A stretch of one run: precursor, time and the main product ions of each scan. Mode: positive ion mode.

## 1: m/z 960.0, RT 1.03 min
401.8  83, 555.7  85, 715.2  113, 804.6  93, 845.6  85, 851.1  95, 864.3  110, 884.8  102, 960.0  1000, 960.1  91

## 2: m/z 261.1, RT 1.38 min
144.0  76, 171.0  88, 196.9  119, 198.0  95, 219.9  76, 221.0  81, 222.6  98, 258.0  81, 259.2  95, 261.1  1000

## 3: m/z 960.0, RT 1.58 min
135.1  93, 158.0  58, 448.9  71, 606.7  68, 798.2  68, 838.2  59, 873.6  58, 882.7  58, 900.2  83, 960.0  1000

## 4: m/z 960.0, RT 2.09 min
149.5  75, 293.2  75, 407.0  98, 449.5  98, 455.5  110, 757.7  96, 765.7  88, 823.8  84, 866.6  82, 960.0  1000

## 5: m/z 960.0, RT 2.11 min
306.2  67, 679.0  72, 751.2  69, 769.1  79, 785.7  72, 815.7  77, 819.2  67, 848.2  74, 877.7  71, 960.0  1000

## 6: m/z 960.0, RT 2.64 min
238.1  93, 256.0  67, 489.4  107, 711.2  65, 758.6  75, 870.1  78, 885.8  68, 913.7  68, 922.0  73, 960.0  1000

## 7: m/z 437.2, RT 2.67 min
276.6  80, 302.4  85, 307.4  71, 324.9  70, 335.2  89, 358.5  73, 364.4  79, 396.9  77, 407.6  80, 437.2  1000

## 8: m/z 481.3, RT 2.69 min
183.1  47, 291.0  49, 319.0  53, 323.9  53, 362.9  51, 392.3  61, 398.4  58, 426.0  55, 441.1  45, 481.3  1000

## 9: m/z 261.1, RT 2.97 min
125.1  99, 189.0  90, 192.9  90, 208.4  94, 219.9  151, 220.1  92, 241.1  94, 258.3  99, 261.1  99, 261.1  1000

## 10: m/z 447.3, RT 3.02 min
247.1  85, 295.2  83, 317.1  95, 395.1  92, 401.0  110, 401.2  93, 406.0  85, 424.3  95, 445.2  185, 447.3  1000

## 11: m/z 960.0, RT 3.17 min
237.6  98, 370.2  109, 510.9  96, 697.1  105, 785.9  87, 794.4  85, 865.1  112, 918.3  94, 941.0  107, 960.0  1000

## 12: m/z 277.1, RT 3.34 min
226.0  86, 230.1  117, 234.0  93, 237.9  83, 240.5  80, 246.7  83, 261.1  82, 268.1  86, 275.1  175, 277.1  1000

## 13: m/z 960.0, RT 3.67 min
813.0  92, 840.9  98, 851.6  98, 857.0  96, 878.9  96, 881.1  92, 915.6  98, 925.2  115, 960.0  1000, 960.1  123

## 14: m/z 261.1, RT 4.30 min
114.5  88, 159.1  79, 175.1  76, 197.0  88, 204.3  75, 222.1  81, 234.9  91, 259.1  81, 261.1  1000, 261.2  152

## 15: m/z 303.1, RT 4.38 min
192.9  95, 220.9  135, 241.2  158, 243.0  101, 243.1  100, 249.5  94, 264.5  78, 301.1  115, 301.2  108, 303.1  1000

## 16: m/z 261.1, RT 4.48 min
106.8  73, 130.1  77, 176.4  80, 180.0  72, 197.0  66, 218.0  61, 219.9  63, 245.1  63, 259.2  61, 261.1  1000

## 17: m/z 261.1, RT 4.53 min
97.3  100, 151.9  107, 157.0  104, 184.0  105, 201.4  104, 203.0  104, 207.0  109, 220.9  100, 260.9  98, 261.1  1000

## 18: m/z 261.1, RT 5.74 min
100.1  61, 178.9  64, 182.1  74, 188.6  63, 205.2  63, 219.1  64, 241.9  65, 259.3  138, 261.0  67, 261.1  1000

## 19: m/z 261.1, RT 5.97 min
162.9  82, 173.9  87, 201.1  77, 223.1  89, 225.0  97, 240.0  84, 258.3  82, 259.1  107, 259.3  112, 261.1  1000

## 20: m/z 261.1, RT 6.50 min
133.3  67, 144.9  87, 162.8  64, 177.0  77, 258.3  65, 258.3  64, 259.1  69, 259.1  114, 259.3  156, 261.1  1000

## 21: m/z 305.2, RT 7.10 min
135.0  87, 173.1  89, 175.8  117, 199.2  90, 231.9  109, 292.0  90, 292.6  90, 303.1  98, 303.1  94, 305.2  1000

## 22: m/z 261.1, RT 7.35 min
102.1  57, 124.0  58, 163.1  51, 181.1  48, 190.9  53, 235.1  61, 259.1  61, 259.2  85, 259.3  49, 261.1  1000

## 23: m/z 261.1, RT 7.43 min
63.3  60, 151.0  79, 161.0  61, 199.0  87, 211.4  62, 238.9  64, 259.2  61, 259.3  62, 259.3  91, 261.1  1000

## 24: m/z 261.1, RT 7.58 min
130.1  81, 149.1  68, 155.0  63, 204.1  75, 219.0  71, 238.6  91, 255.8  70, 259.1  84, 259.1  172, 261.1  1000

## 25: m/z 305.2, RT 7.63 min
124.0  71, 142.4  93, 151.1  85, 159.0  97, 166.0  72, 172.1  76, 191.1  72, 192.8  71, 250.0  74, 305.2  1000

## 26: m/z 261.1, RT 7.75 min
48.0  57, 90.6  66, 163.2  55, 180.0  55, 202.1  62, 215.6  77, 236.3  65, 243.1  60, 259.1  78, 261.1  1000

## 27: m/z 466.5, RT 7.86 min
146.9  67, 198.1  67, 266.0  64, 398.9  64, 446.3  68, 463.8  76, 463.8  92, 464.3  74, 464.3  75, 466.5  1000

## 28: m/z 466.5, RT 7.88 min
171.0  61, 227.0  61, 267.1  55, 276.6  73, 289.1  62, 295.1  56, 353.3  83, 463.3  89, 463.8  85, 466.5  1000

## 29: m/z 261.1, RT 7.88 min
92.7  69, 105.0  59, 213.1  44, 219.1  52, 221.1  52, 245.2  57, 259.1  151, 259.2  74, 261.1  1000, 261.4  64

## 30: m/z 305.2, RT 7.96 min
101.1  86, 117.1  82, 151.1  86, 184.9  84, 215.1  86, 231.2  97, 254.6  115, 303.1  101, 305.2  1000, 305.3  71

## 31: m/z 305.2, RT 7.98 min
159.0  62, 172.9  59, 193.1  58, 220.1  74, 220.9  71, 276.9  82, 303.1  80, 303.4  73, 305.2  1000, 305.2  83

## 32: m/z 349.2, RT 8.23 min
67.1  103, 140.9  115, 160.1  94, 224.1  101, 267.2  105, 302.4  107, 318.7  99, 339.7  107, 347.2  158, 349.2  1000

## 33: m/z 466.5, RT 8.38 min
227.0  43, 364.8  42, 365.1  36, 365.5  43, 379.6  38, 426.8  35, 463.2  39, 463.3  117, 463.8  68, 466.5  1000

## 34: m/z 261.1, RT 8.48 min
135.1  55, 156.0  55, 177.1  76, 181.2  81, 213.0  56, 222.0  75, 258.3  55, 261.1  52, 261.1  1000, 261.2  56

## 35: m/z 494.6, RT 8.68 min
159.0  102, 227.0  122, 288.9  169, 395.3  61, 463.3  67, 474.3  68, 481.4  61, 491.3  73, 492.6  71, 494.6  1000

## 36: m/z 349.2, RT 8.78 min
226.0  76, 235.1  74, 243.9  73, 265.1  71, 267.7  74, 301.2  110, 318.2  139, 345.2  76, 349.1  99, 349.2  1000

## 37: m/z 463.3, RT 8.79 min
137.0  297, 226.9  319, 329.2  275, 405.3  275, 415.9  304, 460.8  398, 463.2  290, 463.3  1000, 463.3  486, 463.6  529

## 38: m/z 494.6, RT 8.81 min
73.2  78, 106.7  80, 226.9  126, 288.9  265, 432.2  79, 453.8  75, 465.8  87, 492.6  102, 494.2  93, 494.6  1000

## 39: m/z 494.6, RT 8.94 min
189.1  92, 220.9  134, 288.9  219, 312.8  91, 345.3  87, 446.2  82, 476.5  82, 492.3  92, 492.6  114, 494.6  1000

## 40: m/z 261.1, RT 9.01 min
52.8  54, 157.9  46, 158.0  46, 187.1  43, 190.3  38, 234.7  47, 259.0  39, 259.1  45, 261.1  1000, 261.3  50

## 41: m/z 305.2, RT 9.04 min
152.9  72, 217.1  57, 224.1  92, 238.2  71, 239.8  68, 295.2  66, 303.1  103, 303.2  58, 305.0  62, 305.2  1000

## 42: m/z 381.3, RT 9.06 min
161.1  66, 243.1  61, 243.9  70, 253.0  73, 321.0  70, 338.8  66, 341.0  66, 358.9  98, 381.2  64, 381.3  1000

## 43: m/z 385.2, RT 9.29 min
140.5  63, 245.1  64, 273.0  63, 281.1  76, 294.6  80, 317.3  63, 327.2  63, 336.1  64, 383.3  104, 385.2  1000

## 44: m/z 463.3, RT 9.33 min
230.1  495, 242.3  485, 259.9  412, 327.9  474, 386.2  474, 400.2  433, 453.3  495, 461.2  433, 461.3  443, 463.3  1000

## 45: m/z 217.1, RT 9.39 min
59.7  52, 163.1  50, 166.5  63, 167.2  94, 172.6  60, 193.1  69, 197.0  59, 205.0  53, 215.1  210, 217.1  1000

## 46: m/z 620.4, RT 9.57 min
264.2  94, 344.3  76, 417.9  77, 616.4  68, 617.4  65, 617.9  64, 617.9  86, 618.4  224, 620.4  1000, 620.6  73

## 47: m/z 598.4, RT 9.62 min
216.9  110, 227.0  219, 362.9  105, 579.2  110, 587.4  105, 595.4  436, 595.9  164, 596.4  198, 596.6  118, 598.4  1000

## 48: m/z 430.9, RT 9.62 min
135.1  76, 149.0  76, 159.0  142, 226.9  1000, 389.0  81, 415.3  85, 428.2  93, 428.3  80, 429.3  95, 429.3  215

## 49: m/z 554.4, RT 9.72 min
543.9  122, 544.4  112, 550.6  72, 551.4  361, 551.8  67, 552.4  112, 552.4  156, 552.6  87, 552.8  77, 554.4  1000

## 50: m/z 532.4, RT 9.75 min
188.1  99, 226.9  94, 395.2  131, 465.2  102, 521.4  71, 529.3  75, 529.4  83, 529.8  140, 529.9  124, 532.4  1000

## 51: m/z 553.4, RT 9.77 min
221.1  116, 227.0  114, 276.2  109, 521.3  125, 550.6  321, 551.3  105, 551.4  442, 553.3  101, 553.3  109, 553.4  1000

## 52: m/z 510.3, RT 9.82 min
210.1  88, 232.1  61, 306.9  82, 499.9  65, 507.3  163, 507.8  97, 508.3  114, 508.6  468, 510.3  1000, 510.6  105

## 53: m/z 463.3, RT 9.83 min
117.6  311, 131.0  304, 184.9  304, 201.0  348, 226.9  533, 325.2  385, 329.2  311, 389.9  341, 461.3  326, 463.3  1000

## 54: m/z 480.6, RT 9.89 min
221.1  29, 274.0  32, 343.1  26, 385.2  27, 422.8  27, 441.3  45, 446.8  29, 477.8  38, 478.0  33, 480.6  1000

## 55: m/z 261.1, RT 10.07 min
93.1  68, 147.8  87, 149.0  90, 160.1  54, 222.7  55, 249.7  64, 259.1  86, 259.1  77, 261.1  1000

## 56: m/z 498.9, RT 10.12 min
133.1  114, 159.0  423, 227.0  1000, 227.9  128, 294.9  184, 362.9  254, 388.9  128, 495.6  313, 496.5  112, 496.6  115

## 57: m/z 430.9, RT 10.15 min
169.7  63, 227.0  1000, 228.0  64, 259.1  58, 320.9  180, 336.9  64, 429.2  58, 429.3  99, 431.2  63, 431.3  122

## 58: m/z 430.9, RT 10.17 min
159.0  209, 227.0  1000, 294.9  80, 362.9  63, 397.3  60, 428.3  81, 429.2  69, 429.3  338, 431.1  68, 431.3  153

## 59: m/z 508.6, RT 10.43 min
156.1  86, 226.9  84, 243.1  80, 287.0  78, 315.2  78, 421.2  78, 441.3  86, 478.3  82, 508.5  84, 508.6  1000

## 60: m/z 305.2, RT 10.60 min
194.0  51, 251.8  56, 266.0  47, 272.2  49, 284.0  54, 303.1  96, 303.1  48, 305.2  1000, 305.2  68

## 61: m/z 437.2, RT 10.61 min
184.9  493, 185.9  135, 252.9  296, 276.0  117, 290.3  147, 321.9  123, 372.2  141, 419.4  135, 437.0  123, 437.2  1000

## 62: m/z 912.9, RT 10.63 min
107.8  102, 226.9  204, 227.8  130, 423.3  108, 494.6  1000, 495.3  123, 495.6  662, 770.9  96, 909.6  104, 910.6  91

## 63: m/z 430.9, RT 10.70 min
91.0  59, 159.0  131, 227.0  1000, 228.0  56, 320.9  77, 362.9  131, 415.3  46, 428.3  43, 429.3  77, 431.3  46

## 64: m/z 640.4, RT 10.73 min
159.0  353, 266.0  144, 301.2  123, 388.8  115, 400.2  129, 498.9  123, 502.8  107, 569.3  105, 637.4  127, 640.4  1000

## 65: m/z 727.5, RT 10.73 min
184.9  100, 227.0  357, 240.0  92, 252.9  190, 357.0  96, 566.9  194, 592.8  139, 657.4  129, 685.4  125, 727.5  1000

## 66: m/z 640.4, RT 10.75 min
163.2  84, 227.0  140, 266.0  92, 272.2  79, 294.9  78, 294.9  87, 566.9  87, 637.3  93, 638.0  110, 640.4  1000

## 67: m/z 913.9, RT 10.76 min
159.0  94, 161.0  92, 226.9  349, 266.0  108, 439.2  137, 494.6  1000, 495.6  382, 496.6  106, 590.3  101, 911.5  130

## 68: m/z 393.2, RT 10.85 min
158.3  50, 159.0  65, 218.4  47, 227.0  133, 306.2  47, 327.9  43, 391.2  43, 391.3  59, 393.2  1000, 393.3  67

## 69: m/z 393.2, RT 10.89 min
111.4  70, 129.0  53, 153.1  75, 159.0  100, 229.1  53, 259.9  47, 329.6  57, 362.2  49, 393.2  1000, 393.3  59

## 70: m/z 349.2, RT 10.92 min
108.0  65, 137.1  71, 190.5  75, 227.0  62, 262.7  81, 306.0  87, 347.1  141, 347.2  75, 347.2  81, 349.2  1000

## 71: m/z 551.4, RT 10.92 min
227.0  148, 266.0  133, 332.1  98, 419.2  95, 455.3  119, 481.3  177, 548.5  100, 551.4  1000, 551.6  207, 551.6  112

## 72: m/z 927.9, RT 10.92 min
159.0  150, 227.0  358, 268.0  77, 311.0  81, 326.9  85, 362.9  137, 494.6  1000, 495.6  519, 522.6  112, 927.7  94

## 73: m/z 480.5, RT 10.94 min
227.0  50, 228.2  39, 256.3  38, 257.3  45, 441.3  134, 442.3  78, 478.8  34, 480.2  35, 480.5  1000, 480.5  792

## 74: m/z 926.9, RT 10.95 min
159.0  144, 227.0  284, 352.9  144, 455.3  99, 494.5  97, 494.6  1000, 495.6  678, 496.6  237, 922.0  99, 923.0  137

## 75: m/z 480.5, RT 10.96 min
127.1  59, 177.1  46, 227.0  71, 243.9  54, 441.3  59, 446.3  59, 477.3  52, 478.3  60, 480.5  1000, 480.5  847

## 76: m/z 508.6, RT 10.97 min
159.0  50, 227.0  124, 308.9  55, 437.2  66, 441.3  93, 443.3  72, 505.4  61, 508.3  203, 508.6  1000, 508.8  70

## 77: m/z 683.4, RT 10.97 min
91.0  96, 214.1  89, 226.9  169, 242.9  109, 252.9  83, 263.1  140, 388.9  87, 613.3  85, 614.3  87, 683.4  1000

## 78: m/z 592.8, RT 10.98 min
119.6  409, 184.9  335, 252.9  1000, 340.4  329, 349.0  335, 456.8  497, 457.9  530, 525.3  839, 589.5  356, 590.3  322

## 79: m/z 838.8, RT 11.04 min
130.0  137, 159.0  265, 227.0  1000, 311.2  144, 362.9  135, 430.9  258, 498.9  228, 566.9  331, 634.9  210, 702.9  162

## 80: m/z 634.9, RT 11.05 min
90.6  107, 159.0  158, 159.1  121, 227.0  1000, 252.9  156, 266.0  123, 362.9  680, 430.9  763, 498.9  184, 566.9  134

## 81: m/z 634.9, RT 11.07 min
159.0  185, 227.0  784, 294.9  156, 362.9  1000, 363.9  117, 430.9  806, 431.9  155, 498.9  140, 569.3  215, 633.3  117

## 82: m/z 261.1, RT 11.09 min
148.9  60, 179.0  52, 185.4  51, 186.6  55, 217.8  47, 259.1  72, 259.1  66, 259.2  64, 259.3  54, 261.1  1000

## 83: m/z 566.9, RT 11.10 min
159.0  201, 172.1  103, 227.0  1000, 294.9  212, 362.9  611, 430.9  435, 520.6  171, 532.9  112, 565.4  200, 566.6  112

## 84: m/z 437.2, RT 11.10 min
130.0  77, 184.9  125, 252.9  73, 302.2  77, 320.9  135, 371.2  83, 406.7  73, 435.2  125, 437.2  1000, 437.3  75

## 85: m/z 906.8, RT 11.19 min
227.0  1000, 294.9  288, 362.9  310, 430.9  245, 520.2  145, 566.9  141, 634.9  231, 702.9  189, 903.6  334, 904.6  284

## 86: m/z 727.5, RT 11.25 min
227.0  205, 273.1  95, 320.9  100, 362.9  88, 657.4  111, 661.5  126, 685.4  152, 723.6  95, 727.4  120, 727.5  1000

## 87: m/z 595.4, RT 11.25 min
159.0  167, 184.9  228, 227.0  291, 234.2  120, 252.9  183, 362.9  165, 388.9  149, 525.3  202, 595.4  1000, 595.6  130

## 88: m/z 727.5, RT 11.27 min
198.0  91, 226.9  124, 320.9  140, 456.8  92, 566.9  99, 591.5  132, 657.4  86, 661.5  151, 685.4  107, 727.5  1000

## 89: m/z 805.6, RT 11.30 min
159.0  126, 227.0  299, 228.0  100, 266.0  114, 362.9  302, 498.9  229, 787.5  105, 801.5  116, 803.6  146, 805.6  1000

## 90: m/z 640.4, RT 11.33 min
227.0  230, 229.0  265, 308.9  178, 371.2  206, 380.0  174, 607.4  188, 637.3  167, 637.7  209, 640.4  1000, 640.6  209

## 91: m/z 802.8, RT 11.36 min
66.2  219, 159.0  380, 226.9  1000, 362.9  293, 430.9  366, 449.3  230, 498.9  693, 634.9  355, 799.5  321, 802.5  244

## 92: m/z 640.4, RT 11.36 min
227.0  333, 231.2  170, 311.3  292, 372.9  187, 379.9  174, 450.8  187, 570.3  245, 638.7  177, 640.4  1000, 640.6  228

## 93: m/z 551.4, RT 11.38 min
227.0  177, 284.3  115, 311.3  130, 329.0  117, 430.9  115, 481.3  211, 503.3  106, 515.3  117, 551.4  1000, 551.6  130

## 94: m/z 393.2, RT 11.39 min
96.1  26, 133.0  27, 159.0  45, 227.0  155, 227.1  35, 259.1  27, 390.3  26, 391.2  28, 393.2  1000, 393.3  29

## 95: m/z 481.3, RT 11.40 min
227.0  160, 243.9  98, 266.1  89, 411.7  102, 441.3  181, 442.3  136, 478.3  91, 479.3  123, 481.3  1000, 481.6  215

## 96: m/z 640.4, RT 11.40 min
208.1  191, 226.9  340, 380.9  191, 472.9  202, 507.0  271, 569.3  237, 573.3  198, 637.4  240, 640.4  1000, 640.7  233

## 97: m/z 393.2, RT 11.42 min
159.0  112, 226.9  55, 258.1  57, 259.0  52, 349.3  66, 351.5  54, 357.6  56, 368.8  54, 393.2  1000, 393.3  54

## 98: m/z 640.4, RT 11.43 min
130.0  228, 159.0  256, 294.9  256, 337.0  237, 437.2  269, 507.2  283, 570.3  338, 638.6  288, 640.4  1000, 640.6  269

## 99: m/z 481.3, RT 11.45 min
184.9  98, 227.0  100, 229.1  108, 243.1  110, 441.3  254, 442.3  100, 446.3  114, 478.3  96, 481.3  1000, 481.6  130

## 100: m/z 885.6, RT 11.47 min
159.0  35, 227.0  59, 362.9  42, 431.9  30, 494.6  91, 815.5  28, 825.5  40, 826.5  37, 885.3  40, 885.6  1000

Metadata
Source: Cyanobacteria
Instrument: maXis
Preparation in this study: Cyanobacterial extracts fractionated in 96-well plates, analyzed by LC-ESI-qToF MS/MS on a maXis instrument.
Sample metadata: method: LC-ESI-qToF MS/MS, maXis
Study: Cyanobacteria
Accession: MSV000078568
